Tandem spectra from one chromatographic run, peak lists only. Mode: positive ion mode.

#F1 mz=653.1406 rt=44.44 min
637.290 / 16
635.527 / 33
634.527 / 27
608.658 / 14
571.459 / 13
528.533 / 31
468.415 / 16
415.184 / 27
412.150 / 23
367.371 / 100
357.146 / 24
342.365 / 46
341.379 / 50
325.254 / 17
283.258 / 15
223.128 / 18
221.046 / 21
213.154 / 20
196.990 / 18
184.134 / 14
157.141 / 13
145.107 / 22

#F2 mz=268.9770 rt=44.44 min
268.977 / 100
252.963 / 1
217.003 / 1
207.900 / 1
159.127 / 1
149.132 / 1
135.116 / 1
114.891 / 1
109.101 / 2
104.992 / 1
95.086 / 1
92.972 / 1

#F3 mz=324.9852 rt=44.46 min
310.118 / 7
307.216 / 100
306.297 / 14
297.149 / 11
293.087 / 11
289.172 / 17
283.150 / 11
282.234 / 8
280.267 / 12
279.228 / 10
265.306 / 28
253.217 / 7
249.240 / 6
248.302 / 8
237.066 / 5
233.289 / 7
209.168 / 5
203.072 / 6
181.097 / 5
167.097 / 6
161.029 / 5
123.165 / 8

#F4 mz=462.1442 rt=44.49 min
430.087 / 26
361.229 / 5
360.027 / 100
359.026 / 31
342.017 / 64
341.016 / 17
324.986 / 10
193.846 / 6
149.044 / 18

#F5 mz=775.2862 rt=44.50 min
758.895 / 45
757.970 / 99
756.784 / 100
741.646 / 28
739.584 / 49
715.728 / 63
603.757 / 41
602.762 / 60
602.027 / 24
590.569 / 44
583.641 / 30
580.671 / 30
579.831 / 39
566.213 / 28
550.363 / 42
535.447 / 31
506.203 / 28
393.413 / 23
356.285 / 34
221.075 / 24
195.173 / 42
184.066 / 66

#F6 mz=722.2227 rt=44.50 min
722.217 / 100
704.672 / 2
703.639 / 6
687.241 / 10
673.017 / 12
671.652 / 1
657.168 / 1
451.160 / 1
450.179 / 1
449.173 / 3
448.304 / 1
447.191 / 1
435.192 / 3
434.192 / 3
433.105 / 5
432.108 / 4
431.125 / 3
359.060 / 1
357.149 / 1
186.040 / 3
185.078 / 5
184.028 / 20

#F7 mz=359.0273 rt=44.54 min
343.170 / 11
342.260 / 14
341.379 / 55
331.261 / 10
324.352 / 15
323.301 / 14
317.118 / 17
314.261 / 83
313.351 / 23
299.830 / 13
296.275 / 21
288.805 / 22
281.216 / 10
271.039 / 100
270.011 / 25
269.050 / 19
247.134 / 13
234.144 / 11
229.130 / 11
219.261 / 18
165.117 / 10
106.110 / 11

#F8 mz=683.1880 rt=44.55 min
559.620 / 4
558.599 / 9
461.181 / 9
460.246 / 5
459.226 / 4
431.133 / 3
387.167 / 10
386.208 / 4
385.253 / 6
313.102 / 8
312.093 / 6
311.121 / 8
239.041 / 51
238.062 / 40
237.050 / 100
206.969 / 6
165.051 / 3
163.986 / 5
162.975 / 14

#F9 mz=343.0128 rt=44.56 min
329.003 / 4
328.020 / 50
327.049 / 100
326.142 / 35
298.029 / 6
297.206 / 30
286.224 / 18
285.314 / 4
283.093 / 5
269.212 / 10
259.263 / 6
243.087 / 5
240.133 / 4
231.086 / 7
229.243 / 5
207.235 / 4
127.116 / 4
125.159 / 3

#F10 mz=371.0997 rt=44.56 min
355.069 / 12
310.996 / 5
285.009 / 30
268.949 / 8
266.998 / 5
195.035 / 100
159.014 / 3
116.968 / 29

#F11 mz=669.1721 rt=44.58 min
652.488 / 64
651.556 / 36
650.564 / 100
624.556 / 74
623.673 / 47
613.144 / 47
611.644 / 26
606.561 / 83
605.746 / 85
587.396 / 31
544.591 / 46
539.517 / 26
535.672 / 42
484.506 / 76
482.451 / 30
480.079 / 42
469.459 / 32
431.235 / 37
372.152 / 43
357.241 / 35
356.130 / 71
195.031 / 28

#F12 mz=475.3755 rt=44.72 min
471.822 / 3
397.147 / 3
341.002 / 4
339.290 / 7
266.152 / 3
177.971 / 3
167.034 / 4
155.010 / 18
149.022 / 100
137.057 / 3
136.999 / 11
123.085 / 3
95.085 / 4

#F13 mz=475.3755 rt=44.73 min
475.375 / 6
457.423 / 20
419.278 / 24
401.061 / 9
387.236 / 4
377.428 / 3
339.335 / 20
335.176 / 51
321.214 / 45
317.198 / 33
307.208 / 65
303.083 / 69
289.064 / 100
169.074 / 34
166.992 / 4
155.123 / 37
149.003 / 11
140.996 / 78
113.039 / 22
99.121 / 37
85.091 / 28

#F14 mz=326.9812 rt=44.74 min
309.316 / 12
308.333 / 7
267.092 / 3
253.211 / 5
250.977 / 100
175.061 / 7

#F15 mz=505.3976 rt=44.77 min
497.568 / 11
496.873 / 16
489.111 / 100
488.453 / 30
487.536 / 99
460.358 / 35
459.436 / 13
447.365 / 13
445.411 / 24
442.335 / 21
431.250 / 8
417.188 / 62
415.160 / 14
373.028 / 9
343.014 / 20
342.187 / 15
283.076 / 98
282.053 / 46
281.022 / 58
223.116 / 10
163.136 / 9
123.097 / 10

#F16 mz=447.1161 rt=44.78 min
431.086 / 11
361.025 / 100
360.029 / 17
359.027 / 18
343.014 / 66
342.018 / 10
341.014 / 15
326.986 / 3
227.038 / 4
225.041 / 5
167.055 / 7
151.041 / 9
149.044 / 22
149.022 / 9

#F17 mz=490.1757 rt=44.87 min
481.783 / 10
473.229 / 15
472.328 / 45
471.383 / 21
455.388 / 8
445.360 / 69
444.493 / 6
430.316 / 11
427.379 / 16
417.249 / 5
416.418 / 6
415.081 / 4
409.393 / 5
402.843 / 8
401.987 / 100
401.071 / 25
391.308 / 8
360.262 / 4
307.298 / 7
267.188 / 4
248.178 / 4
195.149 / 6

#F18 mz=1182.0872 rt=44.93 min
1165.167 / 100
1164.459 / 18
1163.377 / 4
719.062 / 3
701.673 / 3
701.052 / 80
673.130 / 27
601.099 / 73
573.143 / 20

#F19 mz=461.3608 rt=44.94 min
445.133 / 100
443.704 / 6
321.317 / 9
307.154 / 12
303.282 / 19
289.095 / 40
288.274 / 5
155.175 / 16
149.014 / 6
141.084 / 20
99.120 / 10

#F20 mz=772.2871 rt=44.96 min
599.499 / 3
578.519 / 11
577.515 / 11
196.005 / 4
195.002 / 100
184.072 / 3
176.991 / 3

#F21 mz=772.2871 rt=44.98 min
754.661 / 7
753.798 / 4
714.671 / 4
713.693 / 3
631.703 / 5
618.526 / 7
617.568 / 7
601.626 / 10
600.552 / 58
599.553 / 84
578.593 / 41
577.583 / 56
563.172 / 7
516.391 / 3
515.408 / 5
507.397 / 4
195.924 / 9
194.941 / 100

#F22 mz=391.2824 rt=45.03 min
373.245 / 6
279.101 / 100
261.002 / 23
166.953 / 24
148.961 / 94
113.061 / 33

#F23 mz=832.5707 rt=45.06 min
814.666 / 4
647.537 / 12
355.074 / 11
186.014 / 4
184.986 / 20
184.002 / 100

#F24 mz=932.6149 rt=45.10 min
305.000 / 5
287.992 / 13
286.989 / 100

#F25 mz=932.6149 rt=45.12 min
887.773 / 3
628.172 / 5
627.507 / 100
287.927 / 4
286.897 / 30

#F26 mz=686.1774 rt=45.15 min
429.084 / 4
400.982 / 3
371.101 / 3
361.027 / 5
360.028 / 3
359.027 / 10
357.063 / 4
355.068 / 100
343.013 / 4
299.060 / 21
286.012 / 3
285.008 / 33
281.050 / 16
266.996 / 3
225.042 / 10
223.063 / 18

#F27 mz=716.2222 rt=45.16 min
681.254 / 37
667.184 / 65
666.381 / 6
656.594 / 5
651.143 / 8
519.261 / 4
445.120 / 46
430.094 / 3
429.110 / 100
373.111 / 22
372.112 / 9
371.103 / 38
357.080 / 14
356.131 / 6
355.044 / 34
341.094 / 3
297.161 / 6
281.014 / 5
184.052 / 16

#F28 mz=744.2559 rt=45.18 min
726.602 / 4
725.765 / 4
684.598 / 22
683.469 / 6
681.132 / 28
667.174 / 31
666.479 / 7
651.200 / 6
620.591 / 6
619.603 / 11
603.542 / 4
519.202 / 6
503.179 / 4
445.089 / 36
429.064 / 100
371.068 / 23
355.091 / 26
341.072 / 5
281.059 / 6

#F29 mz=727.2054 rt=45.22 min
709.777 / 5
709.109 / 6
683.350 / 4
682.457 / 46
681.510 / 21
669.422 / 5
668.446 / 53
667.501 / 100
664.548 / 7
629.621 / 41
607.608 / 6
544.493 / 14
543.543 / 22
355.045 / 3
184.085 / 4

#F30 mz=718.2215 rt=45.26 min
700.493 / 11
699.547 / 12
683.161 / 68
669.094 / 100
653.013 / 17
447.102 / 44
446.128 / 16
445.085 / 19
431.036 / 64
430.098 / 25
429.111 / 34
375.024 / 23
374.121 / 19
373.083 / 60
372.092 / 23
371.002 / 27
359.085 / 15
358.093 / 11
357.052 / 40
356.156 / 16
355.068 / 18
183.973 / 47

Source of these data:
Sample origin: Mus musculus
Acquired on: LTQ Orbitrap Velos Pro
Preparation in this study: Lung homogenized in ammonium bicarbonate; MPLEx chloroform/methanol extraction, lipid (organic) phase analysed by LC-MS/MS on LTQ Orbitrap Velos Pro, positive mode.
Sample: method: lipidomics LC-MS/MS positive mode, LTQ Orbitrap Velos Pro; time: 2 days; material: lung
Dataset: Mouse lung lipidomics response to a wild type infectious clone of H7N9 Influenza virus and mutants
